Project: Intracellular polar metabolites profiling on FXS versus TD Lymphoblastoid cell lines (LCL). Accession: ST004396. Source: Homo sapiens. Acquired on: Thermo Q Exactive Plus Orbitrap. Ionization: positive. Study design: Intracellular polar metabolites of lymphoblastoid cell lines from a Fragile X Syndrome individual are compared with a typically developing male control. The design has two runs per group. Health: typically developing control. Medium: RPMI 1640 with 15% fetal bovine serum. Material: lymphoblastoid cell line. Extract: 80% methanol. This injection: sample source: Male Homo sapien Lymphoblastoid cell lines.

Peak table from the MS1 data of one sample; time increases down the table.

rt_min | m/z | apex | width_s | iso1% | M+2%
8.03 | 140.118 | 6.5e4 | 30 | - | -
8.06 | 95.061 | 3.4e5 | 47 | - | -
8.06 | 416.373 | 1.2e5 | 46 | - | -
8.06 | 112.112 | 6.0e4 | 20 | - | -
8.08 | 151.048 | 3.2e5 | 10 | - | -
8.08 | 152.032 | 2.4e5 | 7 | - | -
8.08 | 191.040 | 1.5e5 | 11 | - | -
8.08 | 248.035 | 1.2e5 | 10 | - | -
8.08 | 686.098 | 1.1e5 | 6 | - | -
8.08 | 381.145 | 6.1e4 | 10 | - | -
8.08 | 98.060 | 5.4e4 | 10 | - | -
8.10 | 130.059 | 2.3e5 | 16 | - | -
8.10 | 230.186 | 1.2e5 | 16 | - | -
8.10 | 294.060 | 1.2e5 | 9 | - | -
8.10 | 316.127 | 1.1e5 | 11 | - | -
8.13 | 130.066 | 3.1e5 | 14 | - | -
8.13 | 229.118 | 1.9e5 | 13 | - | -
8.13 | 73.790 | 1.5e5 | 7 | - | -
8.13 | 107.049 | 1.1e5 | 16 | - | -
8.13 | 428.036 | 9.8e4 | 14 | - | -
8.13 | 168.138 | 7.9e4 | 9 | - | -
8.13 | 339.108 | 7.5e4 | 7 | - | -
8.13 | 128.082 | 6.6e4 | 23 | - | -
8.15 | 125.071 | 3.0e5 | 18 | - | -
8.15 | 542.068 | 2.8e5 | 11 | - | -
8.15 | 293.145 | 2.0e5 | 10 | - | -
8.15 | 129.139 | 1.1e5 | 49 | - | -
8.15 | 142.134 | 8.8e4 | 44 | - | -
8.15 | 213.160 | 6.7e4 | 44 | - | -
8.15 | 215.223 | 6.4e4 | 51 | - | -
8.17 | 358.164 | 3.1e5 | 18 | - | -
8.17 | 168.069 | 2.4e5 | 14 | - | -
8.17 | 107.061 | 1.6e5 | 11 | - | -
8.17 | 92.017 | 1.5e5 | 10 | - | -
8.17 | 112.040 | 1.5e5 | 14 | - | -
8.17 | 85.029 | 1.4e5 | 13 | - | -
8.17 | 82.066 | 1.2e5 | 17 | - | -
8.17 | 210.072 | 1.0e5 | 17 | - | -
8.17 | 129.332 | 8.2e4 | 11 | - | -
8.17 | 127.020 | 8.1e4 | 14 | - | -
